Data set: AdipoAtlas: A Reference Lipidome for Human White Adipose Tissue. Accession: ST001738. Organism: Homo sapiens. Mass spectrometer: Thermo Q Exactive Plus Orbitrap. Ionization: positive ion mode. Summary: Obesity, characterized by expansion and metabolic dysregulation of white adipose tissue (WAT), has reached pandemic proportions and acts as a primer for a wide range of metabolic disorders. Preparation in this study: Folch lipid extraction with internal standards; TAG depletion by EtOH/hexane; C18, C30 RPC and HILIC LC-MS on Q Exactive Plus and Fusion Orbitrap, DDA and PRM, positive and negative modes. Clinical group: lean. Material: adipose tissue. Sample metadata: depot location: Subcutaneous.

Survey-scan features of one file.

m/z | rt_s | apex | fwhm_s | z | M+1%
678.470 | 634 | 1.1e6 | 17 | 2 | 68
388.342 | 634 | 1.3e6 | 10 | 1 | 26
416.373 | 634 | 1.3e6 | 9 | 1 | 26
401.341 | 634 | 1.2e6 | 10 | 1 | 32
118.065 | 635 | 2.0e6 | 2 | - | -
121.966 | 635 | 7.6e5 | 64 | - | -
656.457 | 636 | 9.1e5 | 16 | - | -
118.065 | 638 | 2.1e6 | 6 | - | -
381.384 | 639 | 1.5e6 | 10 | - | -
374.282 | 639 | 1.7e6 | 9 | 1 | 25
656.959 | 640 | 6.3e5 | 15 | 2 | 48
102.092 | 640 | 3.1e6 | 31 | - | -
319.299 | 640 | 1.1e6 | 10 | 1 | 24
358.308 | 641 | 4.8e6 | 10 | 1 | 22
634.445 | 643 | 6.5e5 | 15 | - | -
118.065 | 644 | 2.2e6 | 10 | - | -
105.954 | 644 | 7.2e5 | 411 | - | -
214.095 | 645 | 1.3e6 | 31 | - | -
141.000 | 646 | 3.9e6 | 6 | - | -
342.337 | 646 | 1.2e6 | 9 | 1 | 24
325.310 | 646 | 1.2e6 | 9 | 1 | 25
555.377 | 646 | 8.7e5 | 10 | 1 | 35
350.305 | 646 | 7.3e5 | 10 | 1 | 22
164.013 | 648 | 7.7e5 | 27 | - | -
397.271 | 648 | 8.2e5 | 12 | 1 | 25
359.316 | 648 | 5.8e5 | 8 | 1 | 29
593.442 | 651 | 5.2e5 | 8 | 1 | 28
423.347 | 651 | 7.0e5 | 7 | 1 | 30
673.459 | 651 | 5.5e5 | 14 | 3 | 68
177.055 | 652 | 1.4e6 | 26 | - | -
658.783 | 652 | 8.2e5 | 16 | - | -
348.347 | 653 | 1.1e6 | 10 | 1 | 23
331.321 | 654 | 5.8e5 | 10 | - | -
141.000 | 654 | 3.8e6 | 7 | - | -
603.426 | 655 | 7.2e5 | 8 | 2 | 70
658.449 | 656 | 6.7e5 | 15 | 1 | 33
571.429 | 656 | 5.7e5 | 9 | 2 | 50
118.065 | 657 | 2.1e6 | 6 | - | -
643.774 | 659 | 1.0e6 | 16 | 3 | 99
338.342 | 659 | 6.7e5 | 12 | 1 | 29
146.980 | 660 | 4.9e6 | 68 | - | -
118.065 | 660 | 2.1e6 | 7 | - | -
214.084 | 660 | 1.2e6 | 22 | - | -
549.416 | 661 | 5.6e5 | 10 | 1 | 23
177.055 | 662 | 1.4e6 | 3 | - | -
100.076 | 663 | 6.0e6 | 7 | - | -
581.413 | 663 | 1.0e6 | 9 | 2 | 63
629.433 | 664 | 1.3e6 | 16 | 3 | 62
164.013 | 664 | 7.7e5 | 17 | - | -
141.000 | 665 | 3.9e6 | 17 | - | -
223.096 | 665 | 7.6e5 | 37 | - | -
629.098 | 665 | 1.5e6 | 12 | - | -
177.055 | 665 | 1.5e6 | 4 | - | -
527.403 | 665 | 6.7e5 | 9 | 2 | 56
118.065 | 667 | 2.1e6 | 5 | - | -
615.092 | 667 | 8.6e5 | 15 | - | -
214.084 | 667 | 1.3e6 | 5 | - | -
614.423 | 668 | 1.4e6 | 15 | 1 | 27
177.055 | 669 | 1.3e6 | 3 | - | -
559.902 | 669 | 7.3e5 | 9 | 1 | 12
505.390 | 669 | 6.4e5 | 9 | 2 | 58
614.757 | 670 | 1.4e6 | 15 | - | -
542.432 | 670 | 7.4e5 | 10 | 1 | 36
223.096 | 670 | 6.5e5 | 3 | - | -
102.092 | 671 | 2.8e6 | 6 | - | -
600.082 | 671 | 1.4e6 | 15 | 3 | 61
559.400 | 671 | 1.2e6 | 8 | 1 | 22
105.954 | 672 | 7.1e5 | 26 | - | -
599.748 | 673 | 1.5e6 | 17 | 1 | 27
214.084 | 673 | 1.5e6 | 12 | - | -
581.392 | 673 | 3.2e6 | 9 | 1 | 35
463.378 | 673 | 2.4e6 | 11 | 1 | 30
312.326 | 673 | 6.3e5 | 10 | - | -
483.376 | 674 | 6.0e5 | 9 | 2 | 57
478.410 | 674 | 5.6e5 | 9 | 1 | 26
485.360 | 674 | 5.3e5 | 11 | - | -
102.092 | 675 | 3.0e6 | 15 | - | -
603.374 | 675 | 8.2e5 | 9 | - | -
324.326 | 677 | 1.7e6 | 11 | 1 | 25
868.591 | 677 | 7.6e5 | 15 | 2 | 117
177.055 | 678 | 1.5e6 | 21 | - | -
585.072 | 678 | 1.3e6 | 17 | 3 | 101
537.387 | 678 | 1.1e6 | 7 | 2 | 65
118.065 | 678 | 2.1e6 | 11 | - | -
570.397 | 679 | 8.6e5 | 17 | 1 | 26
846.578 | 680 | 1.1e6 | 17 | 2 | 94
164.013 | 680 | 8.8e5 | 35 | - | -
539.403 | 681 | 6.4e5 | 8 | 2 | 60
461.363 | 681 | 5.8e5 | 10 | 2 | 46
570.731 | 681 | 9.1e5 | 13 | 3 | 54
214.084 | 682 | 1.1e6 | 7 | - | -
160.023 | 682 | 5.4e5 | 27 | - | -
215.089 | 683 | 1.2e6 | 43 | - | -
434.384 | 683 | 5.7e5 | 9 | 1 | 26
214.084 | 683 | 1.2e6 | 7 | - | -
125.986 | 683 | 1.2e6 | 123 | - | -
214.085 | 683 | 8.9e5 | 3 | - | -
214.095 | 684 | 1.1e6 | 32 | - | -
824.565 | 685 | 1.4e6 | 16 | 1 | 50
121.966 | 686 | 8.1e5 | 59 | - | -
368.425 | 686 | 5.3e5 | 13 | 1 | 25
141.000 | 687 | 4.1e6 | 18 | - | -
236.071 | 688 | 6.7e5 | 36 | - | -
356.909 | 688 | 6.3e5 | 102 | - | -
160.023 | 688 | 6.3e5 | 21 | - | -
825.066 | 688 | 1.3e6 | 16 | 1 | 20
515.374 | 688 | 8.9e5 | 9 | 2 | 65
555.721 | 688 | 5.5e5 | 10 | - | -
214.084 | 689 | 1.3e6 | 6 | - | -
159.030 | 689 | 8.4e5 | 80 | - | -
517.390 | 690 | 7.2e5 | 8 | 2 | 56
102.092 | 691 | 3.7e6 | 8 | - | -
219.174 | 691 | 1.0e6 | 10 | 1 | 21
118.065 | 691 | 2.2e6 | 21 | - | -
214.096 | 692 | 8.1e5 | 3 | - | -
802.552 | 692 | 1.5e6 | 16 | 2 | 92
214.085 | 694 | 1.2e6 | 8 | - | -
223.096 | 694 | 8.0e5 | 24 | - | -
781.040 | 695 | 1.3e6 | 16 | - | -
214.085 | 698 | 1.4e6 | 10 | - | -
424.897 | 698 | 5.3e5 | 88 | - | -
288.922 | 699 | 1.7e6 | 104 | - | -
780.539 | 699 | 1.6e6 | 17 | 1 | 43
177.055 | 699 | 1.5e6 | 9 | - | -
223.096 | 699 | 7.5e5 | 5 | - | -
549.409 | 699 | 1.6e6 | 9 | 1 | 50
441.297 | 699 | 8.3e5 | 19 | 1 | 34
336.326 | 701 | 6.8e5 | 16 | - | -
226.951 | 702 | 2.5e6 | 107 | - | -
105.954 | 702 | 6.8e5 | 10 | - | -
159.011 | 702 | 1.2e6 | 113 | - | -
759.529 | 702 | 6.5e5 | 13 | - | -
177.055 | 703 | 1.4e6 | 8 | - | -
220.934 | 703 | 1.2e6 | 105 | - | -
216.923 | 703 | 7.8e5 | 108 | - | -
214.095 | 703 | 1.1e6 | 17 | - | -
758.525 | 706 | 1.5e6 | 17 | 2 | 98
502.344 | 706 | 7.1e5 | 10 | 1 | 35
298.310 | 706 | 1.1e6 | 10 | 1 | 22
432.300 | 706 | 5.5e5 | 9 | 1 | 29
223.133 | 707 | 1.4e6 | 5 | 1 | 14
391.288 | 707 | 5.7e5 | 7 | 1 | 22
146.980 | 707 | 4.7e6 | 4 | - | -
736.512 | 707 | 1.4e6 | 16 | 2 | 81
452.398 | 707 | 1.2e6 | 13 | - | -
410.318 | 707 | 9.4e5 | 12 | - | -
363.268 | 707 | 6.2e5 | 7 | 1 | 23
203.143 | 707 | 5.4e5 | 6 | 1 | 23
497.258 | 707 | 5.3e5 | 9 | 1 | 30
456.383 | 707 | 5.2e5 | 9 | - | -
312.326 | 708 | 2.3e6 | 13 | 1 | 25
737.516 | 708 | 5.4e5 | 13 | - | -
164.921 | 710 | 6.2e5 | 4 | - | -
715.503 | 710 | 5.2e5 | 15 | - | -
877.794 | 710 | 3.8e6 | 9 | 1 | 64
177.055 | 710 | 1.5e6 | 11 | - | -
214.084 | 711 | 1.2e6 | 17 | - | -
105.954 | 711 | 8.1e5 | 10 | - | -
118.065 | 712 | 2.2e6 | 8 | - | -
215.089 | 712 | 1.3e6 | 49 | - | -
410.399 | 712 | 7.9e5 | 10 | 1 | 37
160.023 | 712 | 5.3e5 | 8 | - | -
466.366 | 712 | 4.0e6 | 13 | 1 | 25
223.096 | 712 | 8.6e5 | 13 | - | -
518.379 | 712 | 5.7e5 | 11 | - | -
214.095 | 714 | 1.3e6 | 21 | - | -
160.023 | 714 | 5.8e5 | 6 | - | -
146.980 | 714 | 4.8e6 | 4 | - | -
714.499 | 714 | 1.2e6 | 17 | - | -
159.011 | 715 | 1.3e6 | 4 | - | -
715.001 | 716 | 8.6e5 | 18 | - | -
692.486 | 718 | 8.0e5 | 18 | - | -
214.084 | 718 | 1.1e6 | 10 | - | -
223.096 | 718 | 8.0e5 | 4 | - | -
159.011 | 719 | 1.3e6 | 9 | - | -
692.988 | 721 | 5.6e5 | 16 | 2 | 47
939.595 | 722 | 3.3e6 | 9 | 1 | 61
934.640 | 722 | 4.5e6 | 9 | 1 | 67
955.569 | 723 | 3.1e6 | 8 | 1 | 68
427.357 | 723 | 8.1e5 | 16 | - | -
146.980 | 723 | 5.0e6 | 15 | - | -
118.065 | 723 | 2.2e6 | 7 | - | -
214.085 | 724 | 9.5e5 | 7 | - | -
141.000 | 725 | 4.1e6 | 16 | - | -
214.084 | 725 | 1.3e6 | 18 | - | -
121.966 | 725 | 8.0e5 | 20 | - | -
105.954 | 725 | 7.3e5 | 19 | - | -
103.956 | 725 | 1.6e6 | 106 | - | -
670.473 | 727 | 6.7e5 | 16 | - | -
177.055 | 728 | 1.7e6 | 23 | - | -
118.065 | 728 | 2.4e6 | 9 | - | -
367.318 | 728 | 1.9e6 | 7 | 1 | 25
159.011 | 730 | 1.3e6 | 26 | - | -
339.332 | 730 | 6.3e5 | 5 | - | -
670.975 | 730 | 5.4e5 | 16 | - | -
419.315 | 730 | 1.9e6 | 49 | - | -
338.326 | 732 | 1.9e6 | 10 | - | -
529.230 | 732 | 9.4e5 | 7 | - | -
338.330 | 732 | 5.7e6 | 5 | - | -
338.323 | 732 | 1.5e6 | 9 | - | -
